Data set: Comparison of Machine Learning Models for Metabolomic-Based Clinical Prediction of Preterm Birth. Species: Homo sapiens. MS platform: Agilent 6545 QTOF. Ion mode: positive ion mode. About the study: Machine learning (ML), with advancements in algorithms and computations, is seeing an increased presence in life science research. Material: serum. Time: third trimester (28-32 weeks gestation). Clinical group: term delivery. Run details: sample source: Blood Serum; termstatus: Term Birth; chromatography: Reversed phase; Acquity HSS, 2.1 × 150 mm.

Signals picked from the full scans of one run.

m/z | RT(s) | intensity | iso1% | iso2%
332.315 | 520 | 5.4e2 | - | -
212.200 | 520 | 3.9e2 | - | -
289.177 | 520 | 1.1e3 | - | -
417.223 | 520 | 8.5e2 | - | -
352.983 | 520 | 6.2e2 | - | -
239.125 | 520 | 5.8e2 | - | -
186.956 | 520 | 1.3e3 | - | -
325.197 | 520 | 4.7e2 | - | -
92.503 | 520 | 3.8e2 | - | -
373.254 | 521 | 7.0e2 | - | -
98.984 | 521 | 5.1e2 | - | -
269.171 | 521 | 8.6e2 | - | -
571.354 | 521 | 4.5e2 | - | -
110.008 | 521 | 4.3e2 | - | -
345.202 | 522 | 1.7e3 | 22 | -
407.202 | 522 | 1.1e3 | 22 | -
184.591 | 522 | 8.6e2 | - | -
271.189 | 522 | 5.0e2 | - | -
517.275 | 522 | 7.9e2 | - | -
341.170 | 522 | 6.8e2 | - | -
164.077 | 522 | 5.5e2 | - | -
361.257 | 523 | 2.4e3 | 17 | -
359.145 | 523 | 8.6e2 | - | -
257.174 | 523 | 7.9e2 | - | -
343.246 | 523 | 2.3e3 | 20 | -
200.106 | 523 | 1.6e3 | - | -
447.273 | 523 | 5.7e2 | - | -
425.260 | 523 | 5.6e2 | - | -
186.185 | 523 | 5.6e2 | - | -
265.140 | 524 | 5.8e2 | - | -
223.130 | 524 | 4.0e2 | - | -
330.299 | 524 | 1.0e3 | - | -
221.151 | 525 | 2.5e3 | - | -
363.176 | 525 | 8.4e2 | - | -
293.135 | 525 | 5.4e2 | - | -
316.187 | 525 | 2.5e3 | 19 | -
403.247 | 525 | 7.2e2 | 46 | -
188.070 | 525 | 5.1e2 | - | -
527.328 | 525 | 5.1e2 | - | -
235.166 | 526 | 1.0e3 | - | -
279.156 | 526 | 8.2e2 | - | -
381.234 | 526 | 6.9e2 | - | -
237.146 | 527 | 6.2e2 | - | -
303.192 | 527 | 4.3e2 | - | -
224.604 | 528 | 6.3e2 | - | -
398.240 | 528 | 9.2e2 | - | -
167.078 | 528 | 3.9e2 | - | -
468.307 | 529 | 5.6e2 | - | -
283.130 | 529 | 2.0e3 | - | -
195.137 | 529 | 4.5e2 | - | -
163.586 | 530 | 1.6e3 | - | -
331.141 | 530 | 7.2e2 | - | -
269.172 | 530 | 6.3e2 | - | -
284.133 | 530 | 4.1e2 | - | -
695.453 | 530 | 7.3e2 | - | -
505.316 | 530 | 4.1e2 | - | -
453.244 | 531 | 6.2e2 | - | -
172.169 | 531 | 1.2e3 | - | -
651.427 | 531 | 1.1e3 | - | -
254.100 | 531 | 7.0e2 | - | -
339.213 | 532 | 1.2e3 | - | -
233.587 | 532 | 1.1e3 | - | -
181.076 | 532 | 6.0e2 | - | -
234.148 | 532 | 5.2e2 | - | -
160.562 | 532 | 1.1e3 | - | -
285.106 | 532 | 3.8e2 | - | -
110.008 | 533 | 3.9e2 | - | -
323.146 | 533 | 1.5e3 | - | -
369.225 | 534 | 1.0e3 | - | -
153.127 | 534 | 3.9e2 | - | -
652.430 | 535 | 4.3e2 | - | -
335.182 | 535 | 7.5e2 | - | -
251.197 | 535 | 4.8e2 | - | -
279.193 | 535 | 4.2e2 | - | -
311.182 | 536 | 1.7e3 | 16 | -
359.218 | 536 | 9.9e2 | - | -
319.187 | 536 | 9.3e2 | - | -
351.176 | 536 | 5.7e2 | - | -
363.212 | 536 | 3.8e2 | - | -
285.106 | 536 | 9.0e2 | - | -
284.116 | 536 | 5.5e2 | - | -
305.171 | 536 | 4.3e2 | - | -
351.214 | 536 | 4.2e2 | - | -
92.006 | 536 | 3.9e2 | - | -
411.204 | 536 | 2.1e3 | 16 | -
238.111 | 536 | 1.3e3 | - | -
297.110 | 536 | 9.7e2 | - | -
569.327 | 536 | 8.0e2 | - | -
303.119 | 536 | 7.8e2 | - | -
289.137 | 536 | 6.1e2 | - | -
267.156 | 536 | 6.1e2 | - | -
317.171 | 536 | 5.6e2 | - | -
243.090 | 536 | 4.9e2 | - | -
396.240 | 536 | 4.6e2 | - | -
293.171 | 536 | 4.3e2 | - | -
497.270 | 537 | 1.8e3 | 26 | -
271.086 | 537 | 1.4e3 | - | -
197.084 | 537 | 1.0e3 | - | -
380.254 | 537 | 9.5e2 | - | -
90.976 | 537 | 8.3e2 | - | -
